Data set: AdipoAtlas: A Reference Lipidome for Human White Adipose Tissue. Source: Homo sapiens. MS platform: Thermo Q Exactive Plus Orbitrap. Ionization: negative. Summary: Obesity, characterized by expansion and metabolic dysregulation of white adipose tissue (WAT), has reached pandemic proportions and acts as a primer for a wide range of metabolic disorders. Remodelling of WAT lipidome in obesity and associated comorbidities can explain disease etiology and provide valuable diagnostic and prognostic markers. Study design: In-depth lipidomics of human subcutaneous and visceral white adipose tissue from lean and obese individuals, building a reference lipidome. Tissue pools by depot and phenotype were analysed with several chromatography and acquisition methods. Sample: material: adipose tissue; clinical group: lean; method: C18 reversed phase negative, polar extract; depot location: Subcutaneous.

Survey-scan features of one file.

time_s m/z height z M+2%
824 170.833 4.8e4 - -
824 368.889 2.4e5 - -
824 296.890 8.4e4 - -
825 170.944 9.0e4 - -
825 444.891 7.0e4 - -
825 628.873 5.3e4 - -
825 458.868 3.7e4 - -
825 580.865 3.6e4 - -
826 656.824 4.4e4 - -
826 226.963 7.6e4 - -
827 374.906 2.4e5 - -
827 259.933 6.1e4 - -
827 385.938 6.2e4 - -
827 469.912 5.6e4 - -
827 463.895 4.4e4 - -
828 364.938 6.9e4 - -
828 498.847 4.0e4 - -
829 136.872 5.1e4 - -
829 432.865 4.4e4 - -
829 621.437 4.2e4 1 -
829 102.957 4.4e5 - -
829 594.854 5.1e4 - -
829 574.848 4.2e4 - -
830 440.888 2.2e5 - -
830 300.902 1.6e5 - -
830 452.922 6.5e5 - -
830 436.877 1.6e5 - -
830 578.868 1.2e5 - -
830 572.851 1.1e5 - -
830 119.947 1.0e5 - -
830 228.963 9.3e4 - -
830 640.838 7.5e4 - -
830 598.854 7.2e4 - -
830 672.859 3.6e4 - -
831 442.893 2.2e5 - -
831 500.852 4.1e4 - -
832 238.931 3.6e5 - -
832 510.881 1.6e5 - -
832 504.864 1.5e5 - -
832 430.928 1.3e5 - -
832 424.911 8.3e4 - -
832 310.931 8.9e5 - -
832 234.761 1.2e5 - -
833 129.976 3.4e5 - -
833 354.909 4.7e4 - -
834 318.952 3.9e4 - -
834 302.899 5.7e4 - -
836 588.837 6.3e4 - -
837 376.903 8.8e4 - -
837 531.883 4.2e4 - -
837 498.915 8.6e4 - -
838 380.863 4.3e4 - -
838 312.875 5.7e4 - -
841 327.921 4.5e4 - -
842 451.291 1.1e5 - -
842 148.949 6.6e4 - -
842 228.903 5.8e4 - -
843 215.868 4.4e4 - -
844 240.929 1.3e5 - -
846 108.935 2.0e5 - -
846 216.937 6.9e4 - -
846 607.421 3.9e4 1 -
849 401.925 6.0e4 - -
849 230.900 3.6e4 - -
850 666.842 5.3e4 - -
850 384.935 8.5e5 - -
850 520.910 4.3e5 - -
850 322.904 1.8e5 - -
850 317.951 9.7e4 - -
851 216.937 6.2e4 - -
851 298.887 6.1e4 - -
851 158.978 6.9e5 - -
852 284.924 5.7e4 - -
853 379.921 9.1e4 - -
855 254.917 2.6e5 - -
855 249.964 8.9e4 - -
856 310.931 8.7e5 - -
856 197.963 8.3e4 - -
856 364.877 4.8e4 - -
856 104.954 1.7e5 - -
856 308.916 1.4e5 - -
858 216.937 6.8e4 - -
858 363.941 5.2e4 1 -
859 521.913 4.5e4 - -
860 332.922 8.8e4 - -
860 583.884 5.3e4 - -
861 526.467 4.2e4 - -
861 328.903 4.1e4 - -
862 216.937 6.1e4 - -
862 625.364 3.8e4 - -
862 854.829 3.8e4 - -
862 582.880 3.7e5 - -
862 718.855 1.1e5 1 -
862 604.871 6.9e4 - -
862 566.903 6.8e4 - -
862 453.926 5.9e4 - -
862 641.427 5.9e4 - -
862 551.447 4.7e4 - -
862 615.335 4.1e4 - -
863 544.441 2.5e5 - -
863 594.435 1.2e5 - -
863 526.866 6.6e4 - -
863 634.890 4.7e4 - -
863 356.924 6.9e4 - -
863 570.473 4.1e4 - -
864 792.859 4.7e4 - -
864 545.444 4.7e4 - -
864 144.895 4.1e4 - -
865 536.884 1.0e5 - -
865 134.866 8.0e5 - -
865 543.437 7.7e5 - -
865 650.868 2.1e5 - -
865 480.441 2.1e5 1 -
865 786.842 7.8e4 - -
865 712.838 7.5e4 - -
866 644.851 1.2e5 - -
866 492.898 8.0e4 - -
866 646.856 6.7e4 - -
866 595.438 5.1e4 - -
866 589.901 3.8e4 1 -
866 734.829 3.7e4 - -
866 552.443 1.7e5 1 -
866 458.879 9.2e4 - -
866 452.862 8.8e4 - -
866 724.872 7.7e4 - -
866 560.886 6.8e4 - -
866 596.411 6.5e4 - -
866 356.887 4.2e4 - -
866 526.855 3.8e4 - -
867 640.425 1.2e5 - -
867 228.963 6.8e4 - -
867 520.422 5.0e4 - -
868 588.897 2.8e5 - -
868 656.885 1.2e5 - -
868 292.986 3.6e4 - -
870 468.896 1.1e5 - -
872 216.937 5.6e4 - -
873 1207.765 5.1e4 1 -
875 160.976 1.1e5 - -
875 216.937 5.6e4 - -
876 505.372 3.7e4 - -
880 819.518 4.7e4 - -
880 659.510 4.2e4 - -
881 787.521 3.3e5 1 11
881 855.509 1.8e5 1 13
881 923.496 9.4e4 1 -
881 991.483 6.3e4 1 -
882 158.978 7.4e5 - -
882 709.505 3.6e4 1 -
882 693.471 5.1e4 - -
886 206.972 3.8e5 - -
886 1151.704 6.4e4 - -
889 746.507 4.1e4 - -
890 815.543 4.4e4 - -
890 950.515 4.3e4 - -
891 747.556 1.7e5 - -
892 813.537 3.0e5 - -
892 881.524 1.4e5 - -
892 653.515 1.2e5 1 -
892 745.503 8.1e4 - -
892 685.526 5.2e4 - -
893 882.528 6.5e4 1 -
893 722.497 5.3e4 1 -
893 735.521 3.9e4 - -
894 814.540 1.4e5 - -
894 949.511 9.5e4 - -
894 1017.499 5.0e4 - -
894 795.517 6.1e4 1 -
896 528.438 5.4e4 1 -
896 115.920 3.3e5 - -
898 748.513 2.2e5 - -
899 522.438 4.9e4 - -
899 627.380 4.1e4 - -
901 134.866 7.6e5 - -
901 816.500 3.6e4 - -
902 545.453 8.3e5 1 7
902 554.459 3.3e5 1 7
902 553.463 9.5e4 - -
902 598.427 6.1e4 - -
902 132.118 4.0e4 - -
902 596.450 2.5e5 1 8
902 482.457 2.2e5 1 -
902 642.440 1.4e5 1 -
902 749.516 8.5e4 1 -
902 833.518 8.3e4 - -
902 799.532 4.5e4 - -
904 115.920 3.7e5 - -
904 528.485 9.0e4 1 -
904 528.492 3.9e4 - -
906 798.528 7.3e4 - -
906 834.521 4.9e4 - -
906 136.862 2.4e5 - -
906 637.520 4.0e4 - -
907 206.972 3.3e5 - -
907 774.528 4.8e5 - -
907 874.560 7.9e4 1 -
908 771.518 1.9e5 1 16
908 857.518 1.4e5 1 -
908 572.489 8.7e4 1 -
911 505.370 4.4e4 - -
912 883.534 1.9e5 1 16
912 825.548 1.1e5 - -
912 577.332 5.7e4 - -
913 102.902 1.0e5 - -
915 892.532 4.4e4 1 -
915 775.532 2.3e5 1 -
915 824.544 2.2e5 - -
915 419.353 1.1e5 1 -
915 842.516 1.1e5 - -
915 146.966 8.1e4 - -
915 402.885 7.3e4 - -
916 310.931 7.5e5 - -
918 160.976 1.3e5 - -
918 721.550 9.7e4 1 -
918 216.937 5.7e4 - -
918 910.503 5.1e4 1 -
918 843.519 3.9e4 - -
923 859.534 1.1e5 1 17
923 263.877 6.5e4 - -
925 801.548 2.4e5 1 -
925 868.532 9.7e4 - -
925 707.486 6.7e4 1 -
925 598.505 4.1e4 - -
925 401.885 3.8e4 - -
928 135.010 5.1e4 - -
930 800.544 6.5e5 - -
930 801.535 8.6e4 1 -
930 869.522 8.0e4 1 -
930 797.534 4.2e4 - -
930 765.576 3.6e4 1 -
930 850.560 3.7e5 1 15
930 918.547 6.7e4 1 -
930 936.519 5.3e4 1 48
933 172.958 7.6e4 - -
936 1173.760 1.8e5 1 -
936 160.976 9.7e4 - -
937 1271.746 4.2e4 1 -
938 216.937 4.5e4 - -
938 167.836 4.2e4 - -
939 538.484 1.5e5 1 -
940 160.976 1.0e5 - -
941 960.518 4.0e4 - -
942 824.544 4.1e5 1 -
942 828.565 7.8e4 - -
942 892.531 7.4e4 1 -
943 780.518 5.0e4 - -
945 160.976 9.9e4 - -
946 826.560 4.5e5 1 -
946 763.560 1.3e5 1 -
946 1175.775 2.1e5 1 32
946 762.528 8.3e4 1 -
946 962.535 4.8e4 1 -
946 806.534 4.6e4 1 -
947 894.548 8.3e4 1 23
950 812.544 5.8e4 - -
950 869.536 3.9e4 - -
950 564.499 3.7e4 - -
951 365.342 4.0e4 - -
952 158.978 9.1e5 - -
952 310.931 7.6e5 - -
952 362.941 4.3e5 - -
952 206.972 4.2e5 1 -
952 204.017 8.4e4 - -
952 104.021 5.9e4 - -
952 115.021 5.5e4 - -
952 509.357 4.0e4 - -
952 138.987 3.8e4 - -
952 557.305 3.6e4 - -
953 158.975 9.7e5 - -
953 136.863 8.4e5 - -
953 115.920 7.1e5 - -
953 180.973 7.1e5 - -
953 100.933 4.7e5 - -
953 519.386 3.7e5 1 7
953 294.953 3.7e5 1 -
953 138.860 1.7e5 - -
953 159.975 1.3e5 - -
953 518.389 9.9e4 - -
953 256.955 9.9e4 - -
953 205.014 9.9e4 - -
953 105.017 9.9e4 - -
953 625.449 6.7e4 - -
953 802.552 5.1e4 - -
953 823.549 4.8e4 - -
953 620.301 3.6e4 - -
953 591.348 8.6e4 - -
954 100.904 1.8e5 - -
954 221.024 8.1e4 - -
954 156.981 5.1e4 - -
955 1068.668 1.6e5 1 -
955 586.505 1.4e5 1 -
955 116.921 9.0e4 - -
955 101.934 6.5e4 - -
955 1136.655 4.5e4 1 -
955 404.881 3.9e4 - -
955 576.476 3.8e4 - -
958 204.124 6.2e4 - -
958 170.833 3.7e4 - -
958 1012.495 4.6e4 - -
959 158.978 7.3e5 - -
959 798.504 3.7e4 - -
960 876.521 1.7e5 - -
960 944.508 9.9e4 - -
962 808.533 3.9e5 1 10
962 622.466 4.8e4 1 -
962 945.511 5.4e4 1 -
963 544.450 3.7e5 1 34
963 165.979 1.3e5 - -
963 571.469 1.6e5 1 -
963 136.872 9.0e4 - -
963 333.898 7.6e4 - -
963 180.862 4.3e4 - -
964 157.012 1.7e5 - -
964 190.928 1.1e5 - -
964 144.904 6.9e4 - -
964 146.901 6.6e4 - -
964 188.894 5.6e4 - -
964 124.991 3.7e4 - -
964 310.931 7.0e5 - -
964 139.007 3.4e5 - -
964 249.978 1.1e5 - -
964 130.983 1.1e5 - -
964 178.949 9.5e4 - -
964 663.535 7.5e4 1 -
964 296.951 5.5e4 - -
964 114.990 5.4e4 - -
964 190.890 4.3e4 - -
964 196.022 3.9e4 - -
964 531.237 3.8e4 - -
965 739.539 2.5e5 - -
965 159.979 2.3e5 1 -
965 227.967 1.3e5 - -
965 265.148 8.4e4 - -
965 789.547 7.5e4 - -
965 189.008 7.0e4 - -
965 784.550 5.1e4 1 -
965 853.579 4.5e4 1 -
965 735.565 4.2e4 - -
965 309.174 4.2e4 - -
965 156.996 3.7e4 - -
965 198.922 6.8e4 - -
965 172.022 4.3e4 - -
965 445.368 3.7e4 1 -
966 110.943 5.9e4 - -
966 810.527 3.9e4 - -
966 137.027 3.7e4 - -
966 154.933 8.4e4 - -
966 156.929 5.0e4 - -
966 200.919 4.7e4 - -
967 597.304 5.2e4 - -
967 146.923 5.0e4 - -
967 154.923 4.4e4 - -
967 325.184 3.7e4 - -
967 158.975 7.4e5 - -
967 128.035 1.1e5 - -
967 789.527 9.6e4 1 -
967 814.539 9.0e4 - -
967 228.963 8.6e4 - -
967 841.520 6.9e4 1 18
967 836.544 5.8e4 - -
968 597.484 1.0e5 1 -
968 756.518 6.9e4 1 -
968 737.536 4.7e5 1 -
969 108.935 3.1e5 - -
969 570.465 2.3e5 - -
969 547.322 1.8e5 1 -
969 802.538 7.8e4 1 -
969 116.003 4.2e4 - -
969 837.547 3.8e4 1 -
969 850.559 5.3e5 1 -
969 721.502 4.9e5 1 12
969 747.519 4.7e5 1 11
969 760.557 3.0e5 1 -
969 206.972 2.8e5 - -
969 906.615 2.7e5 1 17
969 788.523 1.9e5 - -
969 117.000 1.9e5 - -
969 110.934 1.5e5 - -
969 514.275 1.0e5 1 -
969 876.575 8.7e4 1 -
969 152.925 8.1e4 - -
969 572.462 7.0e4 1 -
969 707.486 6.6e4 - -
969 751.561 6.4e4 - -
969 534.487 5.2e4 - -
969 746.542 4.8e4 - -
969 693.471 4.8e4 1 -
969 720.497 4.6e4 - -
969 209.094 4.6e4 - -
969 662.476 4.5e4 - -
970 531.349 4.1e5 1 10
970 530.353 1.0e5 - -
970 782.533 9.2e4 1 -
970 887.671 4.9e4 1 -
970 545.345 4.3e4 1 -
970 163.005 4.2e4 - -
971 146.938 1.1e5 - -
971 102.949 3.6e4 - -
971 918.547 4.7e4 - -
971 583.503 4.6e4 - -
